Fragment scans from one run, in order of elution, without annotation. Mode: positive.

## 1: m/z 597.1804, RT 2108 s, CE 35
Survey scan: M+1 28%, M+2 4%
m/z 417.162,33; 429.149,38; 441.153,59; 447.254,76; 459.074,999; 476.514,44; 477.155,197; 483.174,129; 513.049,111; 525.202,583; 543.104,238; 561.113,945; 578.108,129; 579.032,429.

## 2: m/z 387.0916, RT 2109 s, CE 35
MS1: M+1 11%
m/z 249.006,44; 301.202,60; 343.266,999; 350.846,107; 368.156,62; 369.045,210.

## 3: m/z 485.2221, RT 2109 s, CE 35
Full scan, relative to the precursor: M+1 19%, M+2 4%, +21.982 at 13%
m/z 147.943,201; 163.005,139; 163.981,152; 190.982,196; 192.187,206; 287.008,174; 303.164,117; 305.084,234; 308.853,378; 310.073,300; 314.169,182; 320.793,874; 321.821,451; 323.131,165; 324.221,382; 333.043,123; 338.953,782; 340.098,433; 353.039,250; 354.049,420; 357.204,199; 398.411,155; 424.356,381; 452.067,128; 467.164,500; 468.237,999; 469.018,190; 476.856,224.

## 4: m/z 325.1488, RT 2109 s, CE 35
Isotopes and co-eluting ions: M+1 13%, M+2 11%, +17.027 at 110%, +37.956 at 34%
m/z 163.092,196; 212.026,36; 268.167,999; 269.169,240; 307.168,33.

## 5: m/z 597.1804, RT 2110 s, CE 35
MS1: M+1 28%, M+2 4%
m/z 235.069,36; 357.297,94; 424.242,51; 435.276,107; 436.195,51; 447.054,37; 459.060,792; 460.248,403; 476.994,228; 478.016,150; 482.685,37; 483.463,86; 484.273,53; 514.039,42; 525.266,490; 526.152,321; 543.204,155; 544.170,144; 561.122,999; 562.220,525; 571.108,31; 573.693,56; 578.832,398; 579.645,263; 580.262,264; 586.445,32; 587.229,45.

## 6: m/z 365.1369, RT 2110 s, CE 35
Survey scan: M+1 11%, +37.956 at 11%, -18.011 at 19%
m/z 189.117,30; 235.027,999; 346.414,174; 347.225,487.

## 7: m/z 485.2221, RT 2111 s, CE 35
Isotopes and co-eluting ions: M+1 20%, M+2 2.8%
m/z 146.933,699; 147.874,368; 162.858,334; 191.055,181; 305.219,292; 306.137,322; 308.218,192; 309.074,501; 310.135,494; 320.937,708; 322.038,549; 323.224,256; 324.142,149; 330.174,140; 333.157,156; 336.065,210; 339.045,999; 339.921,644; 353.024,309; 354.200,809; 395.808,148; 412.915,136; 424.259,223; 456.113,317; 467.349,500; 468.247,978; 477.264,180; 478.805,150.

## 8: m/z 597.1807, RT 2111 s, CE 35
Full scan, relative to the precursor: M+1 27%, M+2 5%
m/z 357.353,76; 429.304,35; 435.203,54; 442.138,87; 447.145,55; 448.128,37; 459.023,834; 460.157,651; 465.386,38; 475.837,48; 477.025,193; 478.050,138; 479.088,55; 483.085,74; 484.225,46; 508.380,43; 513.022,89; 514.147,60; 525.086,472; 526.202,279; 532.846,39; 543.031,129; 544.159,168; 561.118,999; 562.128,702; 578.964,615; 579.575,52; 580.225,267.

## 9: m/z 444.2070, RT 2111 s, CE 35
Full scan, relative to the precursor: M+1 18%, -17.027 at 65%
m/z 144.941,49; 162.917,141; 250.917,82; 303.119,72; 320.146,207; 320.982,776; 338.232,230; 339.017,999; 425.327,65; 426.301,214; 426.925,76.

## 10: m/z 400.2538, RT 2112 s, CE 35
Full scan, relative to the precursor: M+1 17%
m/z 192.972,999; 238.048,72; 354.438,235; 355.098,666; 364.183,48; 382.235,172.

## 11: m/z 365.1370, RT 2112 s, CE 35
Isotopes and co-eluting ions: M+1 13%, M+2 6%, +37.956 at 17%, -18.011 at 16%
m/z 235.034,999; 346.345,215; 347.203,470; 356.281,37.

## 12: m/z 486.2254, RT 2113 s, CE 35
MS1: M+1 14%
m/z 146.984,529; 147.993,214; 162.973,122; 190.938,120; 263.807,104; 285.186,102; 287.078,115; 288.270,111; 308.795,300; 309.767,365; 320.927,685; 321.963,299; 323.228,221; 324.264,534; 338.983,999; 339.892,308; 353.065,408; 354.044,539; 355.126,101; 398.339,104; 411.443,142; 438.794,108; 443.278,90; 450.262,241; 456.199,345; 467.514,582; 468.467,677; 479.415,96.

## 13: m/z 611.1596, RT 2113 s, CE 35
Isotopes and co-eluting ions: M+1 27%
m/z 287.174,313; 449.088,999; 473.161,151; 491.230,46; 527.156,39; 545.156,88; 557.174,35; 575.241,124; 592.476,66; 593.191,489.

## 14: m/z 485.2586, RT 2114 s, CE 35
m/z 144.966,110; 146.816,835; 158.983,57; 162.823,251; 173.130,33; 190.981,153; 287.115,73; 302.890,43; 304.964,285; 309.107,475; 320.222,77; 320.864,798; 322.334,53; 323.161,86; 335.173,51; 338.840,999; 353.095,406; 403.310,35; 430.152,37; 440.104,50; 442.061,34; 449.170,45; 466.269,99; 467.285,161.

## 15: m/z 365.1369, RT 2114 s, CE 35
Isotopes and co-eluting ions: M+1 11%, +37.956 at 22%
m/z 235.056,999; 347.296,395.

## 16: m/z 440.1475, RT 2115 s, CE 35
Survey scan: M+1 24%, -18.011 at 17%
m/z 422.191,999; 423.187,97.

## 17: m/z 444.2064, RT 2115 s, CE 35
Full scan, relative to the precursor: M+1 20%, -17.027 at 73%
m/z 145.000,55; 162.905,113; 250.853,54; 303.040,53; 320.120,111; 320.973,759; 338.249,177; 339.011,999; 425.258,67; 426.427,203.

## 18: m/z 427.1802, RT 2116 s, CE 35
m/z 150.117,46; 282.139,45; 295.138,999; 409.253,33.

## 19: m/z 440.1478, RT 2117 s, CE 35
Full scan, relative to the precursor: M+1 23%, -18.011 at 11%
m/z 422.212,999; 423.198,106.

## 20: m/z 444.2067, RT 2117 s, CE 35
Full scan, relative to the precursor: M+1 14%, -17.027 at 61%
m/z 144.878,37; 162.964,102; 250.827,48; 303.026,56; 319.796,41; 321.052,574; 338.926,999; 425.149,90; 426.181,72; 426.915,101.

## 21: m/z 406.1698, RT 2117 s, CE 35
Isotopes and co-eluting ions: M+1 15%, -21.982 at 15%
m/z 114.989,53; 127.029,44; 132.934,60; 149.937,71; 191.008,31; 226.164,34; 241.040,88; 244.138,62; 258.099,176; 258.895,825; 274.266,51; 277.012,33; 285.209,46; 294.170,40; 295.004,999; 303.273,44; 335.152,34; 352.778,44; 360.183,46; 361.155,63; 362.280,84; 369.710,35; 387.077,36; 387.885,57.

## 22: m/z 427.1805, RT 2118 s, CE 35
m/z 150.096,54; 282.221,58; 295.108,999; 409.207,35.

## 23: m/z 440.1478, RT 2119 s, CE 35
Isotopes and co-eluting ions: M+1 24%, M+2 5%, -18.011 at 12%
m/z 422.210,999; 423.259,105.

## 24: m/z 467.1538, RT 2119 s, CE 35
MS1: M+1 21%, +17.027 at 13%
m/z 137.111,124; 139.075,40; 286.323,59; 287.217,68; 301.160,95; 305.069,999; 431.243,39; 448.344,74; 449.242,151; 457.331,38; 458.106,31.

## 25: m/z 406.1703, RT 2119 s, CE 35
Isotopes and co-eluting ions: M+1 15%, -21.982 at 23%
m/z 114.967,54; 127.008,66; 132.993,76; 149.991,109; 173.160,34; 191.135,69; 203.103,41; 240.981,138; 244.097,38; 257.077,62; 257.991,138; 258.822,999; 274.078,103; 276.963,108; 285.107,38; 295.066,986; 298.973,39; 301.121,36; 302.193,170; 303.174,45; 335.081,102; 345.707,41; 359.131,46; 361.142,240; 362.179,130; 363.296,48; 387.249,94; 388.247,300.

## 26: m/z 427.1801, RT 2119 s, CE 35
m/z 150.089,45; 282.147,49; 295.101,999; 409.250,36.

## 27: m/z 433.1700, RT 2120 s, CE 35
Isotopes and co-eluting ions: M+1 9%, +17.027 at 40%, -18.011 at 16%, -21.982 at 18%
m/z 271.077,999; 414.247,44; 415.238,57.

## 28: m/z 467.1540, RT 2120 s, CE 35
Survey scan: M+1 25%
m/z 137.054,168; 139.033,52; 287.192,65; 301.033,108; 305.029,999; 431.256,57; 448.333,121; 449.223,160; 450.253,50; 457.452,31.

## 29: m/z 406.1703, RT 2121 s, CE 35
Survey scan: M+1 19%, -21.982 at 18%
m/z 115.009,35; 132.934,65; 150.046,92; 175.021,33; 191.067,48; 223.213,33; 241.042,73; 244.187,49; 258.830,999; 273.105,32; 274.011,118; 277.014,88; 285.282,48; 294.365,299; 294.993,898; 298.792,56; 301.155,32; 302.143,78; 330.704,30; 335.130,72; 360.367,48; 361.174,61; 362.226,156; 370.353,58; 371.213,31; 387.187,67; 388.144,225; 388.931,54.

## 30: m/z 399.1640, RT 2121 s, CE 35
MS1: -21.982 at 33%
m/z 131.038,234; 161.043,43; 163.011,672; 201.109,103; 205.039,38; 219.092,108; 237.095,999; 294.969,50; 295.975,43; 381.009,122.

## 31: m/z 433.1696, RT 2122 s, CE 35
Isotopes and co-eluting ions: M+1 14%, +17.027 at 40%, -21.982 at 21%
m/z 271.061,999; 414.199,46; 415.349,72.

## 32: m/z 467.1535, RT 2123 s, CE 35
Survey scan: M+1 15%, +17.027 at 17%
m/z 137.062,138; 139.074,39; 283.203,36; 301.097,127; 305.179,999; 329.111,34; 402.939,37; 431.034,64; 448.387,102; 449.250,214.

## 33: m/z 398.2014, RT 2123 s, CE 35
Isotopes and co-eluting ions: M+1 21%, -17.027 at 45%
m/z 114.961,51; 144.829,32; 162.842,40; 200.944,168; 219.069,141; 230.982,56; 258.013,39; 258.788,340; 282.082,60; 295.050,999; 312.674,163; 351.957,47; 357.040,67; 362.046,43; 362.932,156; 379.772,115; 380.376,138; 381.105,260.

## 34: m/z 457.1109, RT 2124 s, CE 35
m/z 439.158,999.

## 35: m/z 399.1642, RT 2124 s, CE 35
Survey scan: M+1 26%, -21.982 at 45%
m/z 130.990,256; 161.024,42; 162.986,744; 201.083,99; 205.027,48; 219.044,98; 237.088,999; 295.034,61; 296.060,69; 381.218,102.

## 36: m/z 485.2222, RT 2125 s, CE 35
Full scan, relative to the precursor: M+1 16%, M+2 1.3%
m/z 145.040,135; 163.010,202; 173.128,32; 191.165,67; 259.022,47; 286.948,240; 291.138,33; 303.116,84; 304.243,41; 305.054,266; 307.898,69; 308.950,555; 320.038,72; 320.914,999; 322.257,43; 322.991,132; 335.099,33; 338.312,136; 339.035,754; 353.061,214; 449.260,53; 466.232,186; 467.295,293.

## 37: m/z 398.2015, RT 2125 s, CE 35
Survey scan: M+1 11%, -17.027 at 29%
m/z 114.976,46; 200.979,146; 219.115,190; 231.004,67; 258.750,360; 294.230,138; 294.945,999; 312.161,32; 312.908,90; 357.106,49; 361.936,43; 362.883,118; 379.351,61; 380.304,160; 381.103,133.

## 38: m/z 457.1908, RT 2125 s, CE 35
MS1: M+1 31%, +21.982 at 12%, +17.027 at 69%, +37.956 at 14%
m/z 439.188,999.

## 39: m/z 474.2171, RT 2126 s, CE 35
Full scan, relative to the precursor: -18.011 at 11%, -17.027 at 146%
m/z 162.964,34; 312.178,45; 320.860,392; 327.104,160; 338.901,999; 342.230,70; 345.173,347; 399.121,42; 430.253,46; 438.219,33; 455.745,171; 456.659,840.

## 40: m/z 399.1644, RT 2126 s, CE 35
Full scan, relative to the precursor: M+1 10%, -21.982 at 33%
m/z 130.993,229; 161.098,35; 163.019,777; 201.050,101; 205.126,42; 219.131,115; 237.019,999; 294.998,98; 295.973,56; 363.075,35; 381.222,94; 382.121,40.

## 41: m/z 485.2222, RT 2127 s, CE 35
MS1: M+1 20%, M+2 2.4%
m/z 144.973,67; 146.998,688; 159.017,31; 162.984,226; 191.006,67; 202.200,41; 287.007,91; 302.796,39; 305.102,277; 308.301,124; 309.060,455; 319.154,44; 321.228,323; 323.079,123; 335.835,35; 338.920,999; 352.986,311; 409.294,43; 439.206,42; 440.198,47; 443.853,36; 448.858,79; 461.419,60; 466.352,291; 467.261,205; 475.466,107.

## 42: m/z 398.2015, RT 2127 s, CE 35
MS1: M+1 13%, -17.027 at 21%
m/z 114.939,36; 162.915,31; 182.993,43; 200.971,169; 218.923,185; 230.966,43; 258.306,76; 258.994,314; 294.342,193; 294.999,999; 312.266,56; 312.970,114; 356.955,72; 362.356,32; 363.083,101; 379.263,37; 380.239,118; 381.003,123; 388.817,30.

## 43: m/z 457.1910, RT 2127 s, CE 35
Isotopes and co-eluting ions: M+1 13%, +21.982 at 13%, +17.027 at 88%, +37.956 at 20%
m/z 439.159,999.

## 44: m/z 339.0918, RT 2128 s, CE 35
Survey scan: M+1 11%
m/z 144.956,80; 159.125,49; 162.964,131; 176.920,509; 184.102,35; 219.126,118; 234.982,35; 250.161,38; 251.164,114; 261.138,161; 265.300,32; 279.166,31; 285.256,36; 291.144,116; 293.309,63; 297.692,48; 302.226,81; 303.217,170; 307.081,52; 311.226,117; 320.304,289; 321.190,999; 329.707,48; 330.312,54.

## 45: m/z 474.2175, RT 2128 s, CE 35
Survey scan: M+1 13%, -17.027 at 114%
m/z 226.084,33; 302.905,38; 308.303,54; 309.243,58; 312.302,78; 320.288,68; 320.977,307; 327.181,333; 338.875,999; 342.240,37; 345.206,701; 429.360,69; 438.227,32; 455.655,195.

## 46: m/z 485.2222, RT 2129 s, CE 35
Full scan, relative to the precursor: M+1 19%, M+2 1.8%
m/z 144.991,118; 146.945,761; 155.130,92; 162.824,242; 172.953,98; 191.068,230; 197.002,41; 241.046,61; 253.225,54; 284.965,44; 286.783,192; 302.913,91; 305.135,165; 309.221,171; 320.307,152; 320.911,999; 323.276,63; 338.873,962; 353.056,498; 395.284,54; 418.965,69; 424.960,58; 432.023,46; 438.824,40; 441.140,77; 466.323,297; 467.148,293; 476.034,170.

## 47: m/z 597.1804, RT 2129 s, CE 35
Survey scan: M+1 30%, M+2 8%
m/z 349.191,36; 416.232,35; 423.252,90; 429.190,31; 435.156,94; 459.120,788; 476.478,77; 477.145,141; 483.206,170; 500.254,38; 525.201,497; 530.480,56; 543.216,219; 553.461,47; 560.269,54; 561.074,999; 569.912,33; 576.236,35; 578.390,345; 579.230,332; 587.674,42; 588.535,51.

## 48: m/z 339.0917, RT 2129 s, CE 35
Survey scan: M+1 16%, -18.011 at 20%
m/z 145.075,45; 159.062,79; 162.855,143; 177.090,397; 195.020,42; 219.036,115; 235.035,31; 239.855,31; 261.011,135; 277.977,31; 279.154,42; 284.990,34; 291.107,52; 294.220,47; 295.279,40; 303.345,63; 311.143,75; 319.132,51; 321.178,999; 322.233,43; 324.256,36.

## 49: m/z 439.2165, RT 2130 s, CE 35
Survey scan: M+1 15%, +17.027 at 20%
m/z 127.148,49; 231.020,50; 242.983,72; 259.171,135; 260.075,166; 260.985,40; 277.082,144; 288.965,54; 290.099,56; 294.970,39; 300.098,38; 306.364,74; 307.030,129; 317.824,64; 341.220,472; 350.418,48; 359.244,382; 362.006,57; 393.242,100; 394.315,46; 395.309,41; 396.266,192; 403.130,81; 409.152,50; 411.255,50; 420.431,197; 421.203,999; 422.153,125.

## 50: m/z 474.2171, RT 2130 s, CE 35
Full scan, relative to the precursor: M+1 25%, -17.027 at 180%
m/z 162.081,41; 178.982,37; 308.118,76; 309.272,48; 310.130,30; 312.301,33; 320.392,145; 321.064,323; 327.111,462; 339.050,820; 345.091,999; 399.257,99; 428.210,32; 429.248,67; 438.198,60; 455.698,220.

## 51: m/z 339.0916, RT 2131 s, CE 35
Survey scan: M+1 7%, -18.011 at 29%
m/z 144.960,36; 177.067,398; 218.960,65; 228.101,42; 261.137,69; 279.131,44; 293.313,34; 295.138,37; 303.167,89; 310.919,42; 318.783,42; 320.952,999; 322.104,59; 329.699,58.

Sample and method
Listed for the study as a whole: Petroselinum crispum, blank sample
Acquired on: LTQ-FT (Thermo Fisher Scientific)
This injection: organism: Petroselinum crispum; tissue: shoot; cultivar: Paramount
Dataset: LC-MS analysis of parsley
Accession: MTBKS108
